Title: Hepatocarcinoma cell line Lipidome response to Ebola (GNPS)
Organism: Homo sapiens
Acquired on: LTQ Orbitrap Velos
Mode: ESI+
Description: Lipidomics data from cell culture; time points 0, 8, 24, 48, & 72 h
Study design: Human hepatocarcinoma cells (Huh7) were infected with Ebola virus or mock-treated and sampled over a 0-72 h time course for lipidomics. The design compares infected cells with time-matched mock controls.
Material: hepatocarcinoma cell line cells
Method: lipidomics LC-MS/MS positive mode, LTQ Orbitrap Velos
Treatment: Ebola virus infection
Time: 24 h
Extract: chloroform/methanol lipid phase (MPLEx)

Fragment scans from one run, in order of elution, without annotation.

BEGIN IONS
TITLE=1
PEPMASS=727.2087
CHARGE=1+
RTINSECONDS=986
543.498 14
544.479 6
667.485 100
668.438 44
END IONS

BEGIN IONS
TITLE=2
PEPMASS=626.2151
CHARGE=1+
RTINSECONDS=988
91.054 2
95.085 4
105.070 2
149.045 6
207.032 3
223.064 34
225.043 10
266.999 9
281.051 28
285.010 27
297.082 4
299.062 22
341.018 19
355.070 100
359.029 19
371.101 7
429.088 8
END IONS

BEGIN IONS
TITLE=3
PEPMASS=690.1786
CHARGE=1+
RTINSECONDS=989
184.074 69
223.064 48
224.064 31
225.060 58
226.051 12
227.039 16
281.052 26
282.052 20
283.049 54
284.048 15
285.009 10
287.010 19
299.060 19
300.062 18
301.059 48
302.062 13
343.015 15
355.072 31
356.071 41
357.068 100
358.068 37
359.066 46
360.027 9
361.025 13
369.309 9
432.085 10
433.086 16
514.157 8
END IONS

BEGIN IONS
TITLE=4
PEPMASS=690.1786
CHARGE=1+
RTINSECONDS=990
184.123 9
299.161 5
355.131 25
356.223 36
357.105 100
358.143 39
359.111 38
371.109 31
372.107 27
373.149 94
374.153 45
375.104 61
376.041 6
430.899 8
432.076 7
433.126 5
447.251 7
448.254 6
449.260 6
451.161 4
575.763 4
601.565 4
629.491 5
632.600 4
655.511 4
671.486 11
672.601 19
673.468 16
END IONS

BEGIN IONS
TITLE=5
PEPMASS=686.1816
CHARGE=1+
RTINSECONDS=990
149.045 2
207.032 5
223.064 58
225.043 19
266.999 6
281.051 56
285.010 18
297.082 6
299.062 42
341.018 12
355.070 100
359.029 11
371.101 4
429.089 18
END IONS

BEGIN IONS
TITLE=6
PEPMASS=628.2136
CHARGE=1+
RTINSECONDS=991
223.041 7
265.305 4
271.204 3
339.372 9
345.249 7
355.041 9
356.156 6
357.047 15
371.097 53
372.085 37
373.093 100
431.168 3
445.082 17
446.119 12
447.113 52
519.211 2
520.200 2
521.091 14
610.434 3
END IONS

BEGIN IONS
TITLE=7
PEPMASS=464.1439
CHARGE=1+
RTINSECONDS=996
93.054 3
120.898 3
125.124 4
138.137 3
149.045 27
151.041 5
167.055 5
225.042 5
296.204 4
299.693 3
330.756 4
339.098 4
341.018 15
342.014 15
343.016 100
352.065 4
359.029 13
360.029 11
361.026 87
397.017 4
431.088 31
END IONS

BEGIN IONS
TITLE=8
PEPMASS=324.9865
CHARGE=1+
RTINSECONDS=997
97.128 6
111.128 3
123.090 23
135.147 5
155.057 5
165.075 6
166.003 4
167.125 19
181.168 7
193.189 11
197.765 3
201.149 4
207.160 8
209.183 3
217.174 3
224.023 3
229.207 5
237.214 24
263.300 9
265.209 27
267.236 19
283.149 7
288.270 5
293.203 20
297.354 6
306.282 15
307.320 100
310.030 9
END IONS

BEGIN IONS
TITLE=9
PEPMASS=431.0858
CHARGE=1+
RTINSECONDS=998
341.072 19
342.077 28
343.054 100
359.102 3
360.128 5
361.043 18
END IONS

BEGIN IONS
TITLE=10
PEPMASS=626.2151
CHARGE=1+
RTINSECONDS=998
91.054 3
93.070 3
95.085 5
105.070 2
109.101 2
119.085 4
133.102 3
149.045 5
223.064 36
225.043 11
237.080 7
266.998 11
281.051 27
285.010 24
299.062 23
339.288 2
341.018 17
355.071 100
359.030 16
371.100 4
429.089 7
431.837 2
END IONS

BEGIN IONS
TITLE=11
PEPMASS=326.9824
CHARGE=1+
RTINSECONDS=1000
310.964 1
326.985 100
END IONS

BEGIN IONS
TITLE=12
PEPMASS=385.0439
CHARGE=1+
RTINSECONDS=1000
151.077 44
207.775 40
255.122 100
313.863 49
323.111 52
326.974 59
341.998 63
END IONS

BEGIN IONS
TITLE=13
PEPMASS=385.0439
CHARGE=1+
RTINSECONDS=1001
123.144 23
137.065 12
155.106 12
157.166 8
164.966 8
181.110 12
195.149 15
197.104 9
227.033 12
237.145 9
239.184 8
247.293 7
251.199 8
253.155 12
255.148 60
269.267 9
271.234 11
293.269 9
297.095 33
311.172 21
323.299 15
325.351 17
339.283 11
349.336 8
351.181 9
366.279 16
367.255 100
368.262 9
END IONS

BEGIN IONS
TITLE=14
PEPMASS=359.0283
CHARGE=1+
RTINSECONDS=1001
123.108 5
137.028 3
157.095 7
167.159 7
171.143 5
175.061 5
205.175 6
231.094 7
240.294 8
241.109 3
247.294 3
255.143 6
271.219 24
275.202 3
282.074 3
283.860 6
289.141 3
296.205 8
299.254 17
301.170 7
311.147 3
313.390 4
316.314 4
327.227 10
329.285 5
340.419 20
341.307 100
342.172 15
END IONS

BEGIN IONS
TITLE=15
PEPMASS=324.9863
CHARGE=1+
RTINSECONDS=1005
124.139 2
125.110 8
139.183 6
168.127 12
169.034 3
171.089 3
179.066 4
187.226 3
192.126 5
193.241 4
194.250 7
195.204 12
207.202 5
211.188 3
215.253 2
237.237 20
249.185 8
251.081 7
265.187 17
267.070 9
289.325 17
297.118 3
307.275 100
END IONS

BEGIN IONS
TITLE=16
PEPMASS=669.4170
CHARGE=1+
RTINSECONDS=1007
270.181 3
283.274 3
295.209 4
309.262 5
327.300 3
339.286 7
349.240 4
365.290 6
367.300 3
425.383 11
448.112 5
459.324 5
481.438 4
512.086 5
539.406 3
544.809 10
545.523 3
549.630 4
571.541 49
581.531 6
599.442 5
609.416 16
610.246 5
611.501 100
612.370 4
623.480 3
651.686 7
652.574 8
END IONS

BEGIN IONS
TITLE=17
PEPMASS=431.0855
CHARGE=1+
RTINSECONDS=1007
341.015 21
342.048 20
343.021 100
344.295 2
359.222 3
360.091 3
361.061 17
END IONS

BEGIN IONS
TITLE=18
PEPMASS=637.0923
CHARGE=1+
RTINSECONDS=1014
147.066 16
149.045 76
167.056 12
221.085 33
225.043 3
239.095 12
281.051 15
299.062 13
326.967 8
341.019 4
344.977 13
355.070 2
359.029 5
393.088 2
415.037 15
460.952 100
475.004 14
478.962 6
525.181 6
549.023 6
581.243 18
END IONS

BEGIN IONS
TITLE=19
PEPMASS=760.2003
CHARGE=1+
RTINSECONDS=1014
184.038 7
355.182 7
371.193 11
429.174 6
441.444 6
501.441 2
503.179 2
504.291 4
575.531 100
618.548 3
619.483 8
629.523 6
630.432 3
637.193 21
651.780 2
653.068 82
655.228 3
661.590 3
683.501 3
700.464 3
701.448 11
716.609 3
725.639 2
741.568 10
742.699 12
743.470 15
END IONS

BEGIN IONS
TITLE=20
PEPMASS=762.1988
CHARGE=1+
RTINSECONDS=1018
576.687 4
577.592 20
621.551 100
622.309 2
639.165 3
655.130 10
744.679 5
745.413 5
END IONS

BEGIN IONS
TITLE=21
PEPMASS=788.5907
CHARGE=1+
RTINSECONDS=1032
367.263 4
368.236 4
457.228 2
503.319 2
504.316 2
601.669 9
602.651 15
603.635 99
730.630 100
731.630 3
732.622 4
745.072 2
770.761 4
771.663 3
END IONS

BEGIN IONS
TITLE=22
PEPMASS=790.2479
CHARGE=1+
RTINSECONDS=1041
147.066 4
149.045 19
163.061 3
167.056 3
184.074 6
207.033 3
221.085 7
223.064 17
225.043 13
237.080 73
266.999 13
281.051 37
285.010 36
299.062 30
311.099 5
326.967 2
341.018 42
344.977 4
355.070 100
359.029 41
371.101 4
415.037 8
429.089 10
605.542 2
END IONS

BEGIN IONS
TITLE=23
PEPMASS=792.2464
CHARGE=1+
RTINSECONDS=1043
124.999 3
149.045 8
184.074 100
223.064 4
225.044 3
237.080 25
238.081 6
239.077 4
281.052 11
282.052 3
283.050 4
285.010 10
286.011 3
287.008 5
299.062 7
300.064 2
301.058 5
341.018 9
342.019 4
343.016 8
355.071 24
356.071 13
357.068 20
359.029 9
360.028 6
361.029 5
431.090 3
END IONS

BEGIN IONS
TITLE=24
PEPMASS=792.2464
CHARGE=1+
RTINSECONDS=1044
184.055 10
281.110 9
282.061 3
283.068 4
299.159 5
355.134 7
356.150 4
357.133 7
371.140 9
372.122 5
373.248 9
429.156 12
430.135 9
431.157 19
445.179 7
446.189 4
447.154 10
503.148 18
504.218 19
505.155 46
519.214 4
520.230 4
521.197 10
727.312 3
741.244 3
742.332 19
743.231 100
757.300 30
END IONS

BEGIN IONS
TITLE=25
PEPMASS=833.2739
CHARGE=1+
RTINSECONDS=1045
184.144 72
315.041 18
345.295 17
355.207 36
362.080 22
385.275 16
389.360 23
459.260 17
476.431 21
504.114 25
530.473 16
578.387 21
645.602 22
647.671 44
648.625 22
703.455 24
707.686 17
712.673 42
714.534 15
729.003 15
745.542 100
746.646 96
774.652 50
797.570 24
802.808 26
814.952 20
815.854 28
816.943 54
END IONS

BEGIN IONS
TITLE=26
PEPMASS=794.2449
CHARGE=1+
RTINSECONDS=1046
125.000 4
184.074 100
185.077 12
237.080 5
239.077 5
283.049 3
287.006 3
301.061 2
343.015 4
355.069 4
356.070 3
357.067 8
358.069 4
359.066 3
361.025 3
END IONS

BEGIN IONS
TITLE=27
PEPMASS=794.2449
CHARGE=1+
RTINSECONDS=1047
184.049 17
185.182 4
281.139 6
283.084 6
357.092 8
372.196 4
373.155 9
374.176 4
429.210 5
430.177 5
431.082 17
432.177 9
433.144 8
447.142 11
448.175 6
449.222 6
504.166 8
505.148 30
506.131 23
507.198 26
521.193 6
523.210 9
735.540 23
743.396 6
744.569 30
745.239 100
758.801 7
759.414 22
END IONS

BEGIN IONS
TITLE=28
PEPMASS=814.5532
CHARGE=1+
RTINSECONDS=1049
341.306 3
342.340 3
627.624 15
628.692 43
629.616 100
715.690 10
716.642 5
755.551 6
END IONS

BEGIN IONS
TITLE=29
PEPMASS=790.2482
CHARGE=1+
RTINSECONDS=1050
147.065 4
149.045 15
184.074 6
221.085 5
223.064 12
225.043 12
237.080 70
266.999 10
281.052 34
285.010 30
299.062 24
311.101 3
341.018 39
344.977 5
355.070 100
359.029 40
371.100 4
415.037 9
429.089 11
607.476 4
END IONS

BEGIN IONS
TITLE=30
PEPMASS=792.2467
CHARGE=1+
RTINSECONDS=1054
125.000 4
149.045 6
172.806 2
184.074 100
225.042 4
237.079 15
238.080 5
239.077 3
266.998 3
281.052 6
285.009 5
287.010 3
299.061 6
301.059 2
341.017 3
343.016 4
355.071 12
356.071 5
357.069 9
359.028 4
361.026 6
397.804 2
408.694 2
431.092 2
608.470 4
END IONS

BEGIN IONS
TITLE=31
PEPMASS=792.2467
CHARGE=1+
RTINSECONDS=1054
184.138 21
281.066 9
282.113 4
283.134 6
355.141 8
356.175 4
357.134 6
371.032 9
372.195 8
373.123 7
429.184 20
430.134 10
431.130 16
445.197 7
447.172 13
503.151 20
504.120 18
505.185 57
519.309 7
520.285 4
521.174 10
727.328 4
731.668 4
732.585 12
733.627 4
741.483 9
743.162 100
757.203 33
END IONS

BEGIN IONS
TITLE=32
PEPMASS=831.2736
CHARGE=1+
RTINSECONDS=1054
184.034 100
184.965 10
341.340 3
476.430 7
575.457 2
577.386 6
627.656 23
647.612 6
701.627 6
742.981 5
743.638 5
744.506 5
763.668 5
770.582 14
771.572 35
772.657 6
787.876 2
812.498 6
813.664 5
END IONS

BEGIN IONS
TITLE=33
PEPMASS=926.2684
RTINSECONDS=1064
267.110 3
281.056 6
341.020 7
342.064 3
343.059 4
355.103 27
356.098 12
357.084 17
371.088 11
372.154 7
373.101 8
429.112 33
430.143 23
431.105 33
445.138 9
446.168 5
447.163 9
503.152 4
504.149 3
505.122 6
519.210 4
521.151 5
579.223 3
653.165 6
888.878 3
889.521 3
890.435 23
891.280 100
END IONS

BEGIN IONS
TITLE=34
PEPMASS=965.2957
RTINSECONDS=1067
249.186 34
395.281 48
517.485 34
519.225 35
551.308 32
577.279 47
596.364 61
647.451 44
648.545 90
662.521 36
679.537 44
681.554 60
683.444 54
703.603 35
704.694 64
727.342 51
739.375 68
777.576 39
804.469 46
816.578 35
851.868 75
866.697 43
904.628 59
907.759 77
915.773 47
919.746 70
946.988 86
947.704 100
END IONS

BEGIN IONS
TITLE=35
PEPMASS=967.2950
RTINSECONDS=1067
495.358 33
523.339 37
530.330 75
585.446 32
602.371 41
650.270 100
651.118 42
697.800 100
703.690 57
713.584 43
737.411 32
753.726 56
758.324 57
777.245 37
794.735 56
837.881 31
846.533 45
862.783 52
869.593 46
875.762 46
885.639 33
889.936 39
893.851 50
906.763 63
907.782 58
909.854 72
922.685 43
949.875 40
END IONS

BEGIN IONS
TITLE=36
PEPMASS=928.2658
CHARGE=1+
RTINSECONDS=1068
283.105 5
343.121 6
355.092 17
356.101 12
357.146 22
358.163 8
359.104 5
371.057 10
372.127 7
373.145 10
374.036 5
375.165 4
429.133 13
430.159 22
431.086 43
432.113 17
433.095 15
446.309 6
447.114 10
448.119 3
505.201 6
506.251 4
507.153 3
654.373 4
655.302 5
891.128 5
892.366 31
893.281 100
END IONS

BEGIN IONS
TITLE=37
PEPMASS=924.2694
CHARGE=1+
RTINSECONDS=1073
108.988 2
109.930 3
147.067 3
149.045 14
149.835 2
154.076 3
170.895 2
207.029 3
221.085 4
223.064 10
225.043 9
266.999 12
281.051 30
283.018 4
285.010 41
299.062 22
341.018 39
355.070 100
359.029 39
371.099 4
429.090 8
492.194 2
801.467 3
835.439 3
913.967 3
END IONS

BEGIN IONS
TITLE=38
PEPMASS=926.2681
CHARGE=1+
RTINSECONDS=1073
224.120 3
267.094 3
281.090 9
341.243 5
342.111 4
343.017 7
355.176 42
356.154 17
357.101 23
371.072 12
372.166 12
373.168 9
429.272 48
430.141 30
431.216 41
445.192 14
446.158 13
447.061 11
503.281 4
505.167 8
521.203 7
579.284 3
651.213 6
653.092 14
875.476 4
889.428 12
890.714 49
891.336 100
END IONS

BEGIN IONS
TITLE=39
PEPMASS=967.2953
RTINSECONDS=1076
347.307 31
579.297 26
598.344 28
633.511 28
646.280 35
647.496 32
659.608 36
681.709 47
705.472 48
710.689 34
741.138 32
823.786 29
824.912 41
836.588 30
839.513 31
879.142 34
879.900 31
906.706 53
907.466 29
908.807 33
919.692 30
920.792 28
923.700 36
932.772 57
937.288 48
946.475 34
948.871 100
949.702 97
END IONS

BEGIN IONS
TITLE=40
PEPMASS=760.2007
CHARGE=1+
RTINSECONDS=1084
120.966 2
149.045 6
164.009 4
184.074 55
185.077 18
186.078 13
207.033 5
223.064 46
225.043 18
266.999 10
281.051 38
285.010 26
297.083 4
299.062 32
341.018 21
355.071 100
359.029 18
371.102 5
429.089 12
597.490 2
619.471 11
END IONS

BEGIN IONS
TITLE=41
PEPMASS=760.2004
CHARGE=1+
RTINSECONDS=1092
149.045 4
184.074 23
185.077 8
186.078 5
207.033 4
223.064 43
225.044 17
267.000 10
281.052 43
285.010 30
297.083 4
299.062 36
341.019 15
355.071 100
359.029 14
371.102 5
429.089 11
END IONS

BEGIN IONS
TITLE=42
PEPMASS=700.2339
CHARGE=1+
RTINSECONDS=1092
149.045 7
207.032 2
223.064 16
225.043 9
266.999 12
281.051 26
285.010 33
299.062 20
341.018 4
355.070 100
359.029 3
371.101 4
415.037 2
END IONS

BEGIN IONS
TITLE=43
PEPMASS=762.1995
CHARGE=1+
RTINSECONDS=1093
149.045 7
207.031 6
223.064 70
224.065 17
225.045 28
226.044 7
227.039 7
266.999 12
281.051 53
282.052 17
283.049 30
285.010 42
286.010 13
287.007 18
299.062 49
300.062 16
301.060 25
341.016 12
342.018 7
343.016 11
355.070 100
356.071 56
357.068 92
359.030 10
360.031 7
361.026 13
429.091 9
431.087 12
END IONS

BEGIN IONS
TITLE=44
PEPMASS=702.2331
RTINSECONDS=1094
149.045 8
150.918 4
183.227 4
184.073 20
201.069 4
223.064 16
224.066 7
225.047 6
248.937 4
266.998 5
281.053 18
282.052 6
283.049 13
285.010 15
286.008 6
287.007 6
292.756 4
299.062 15
300.063 5
301.058 8
355.071 86
356.071 55
357.068 100
371.097 6
373.101 8
561.492 5
589.825 4
674.723 4
END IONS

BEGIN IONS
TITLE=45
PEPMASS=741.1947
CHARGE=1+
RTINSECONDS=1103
123.927 3
130.053 2
146.982 26
167.101 4
184.074 100
315.915 3
348.067 4
355.006 3
430.515 4
535.470 11
536.468 4
540.808 3
557.454 21
558.466 7
599.505 13
610.812 3
684.937 3
END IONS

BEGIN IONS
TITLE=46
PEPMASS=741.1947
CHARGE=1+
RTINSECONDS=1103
184.146 3
221.153 3
563.102 8
599.550 30
600.541 9
637.134 11
651.177 2
681.517 9
682.523 9
723.818 6
725.203 100
END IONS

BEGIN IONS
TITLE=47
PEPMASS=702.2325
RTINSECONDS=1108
223.064 25
225.060 7
281.052 25
282.050 8
283.049 15
285.011 14
286.012 5
287.007 9
297.084 7
299.061 19
300.062 8
301.059 15
341.020 13
342.019 9
343.015 20
355.071 85
356.071 51
357.068 100
359.028 14
360.028 8
361.026 14
371.101 8
372.103 6
373.099 14
429.088 6
430.086 8
431.086 21
561.491 6
END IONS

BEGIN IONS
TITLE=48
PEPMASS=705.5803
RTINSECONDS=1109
184.073 100
185.077 26
186.078 11
END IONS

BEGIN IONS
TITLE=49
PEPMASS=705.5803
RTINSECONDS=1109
184.082 100
185.045 34
186.072 12
686.652 2
687.660 14
END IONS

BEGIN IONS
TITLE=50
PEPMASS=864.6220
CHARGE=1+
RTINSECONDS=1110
679.645 100
733.682 11
777.621 4
806.648 97
846.677 6
END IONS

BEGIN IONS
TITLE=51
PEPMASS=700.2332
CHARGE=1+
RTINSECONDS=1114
149.045 9
221.084 3
223.064 20
225.043 11
237.079 3
267.000 12
281.051 30
285.010 34
297.084 3
299.062 27
341.018 26
355.071 100
359.029 26
371.102 3
429.090 6
END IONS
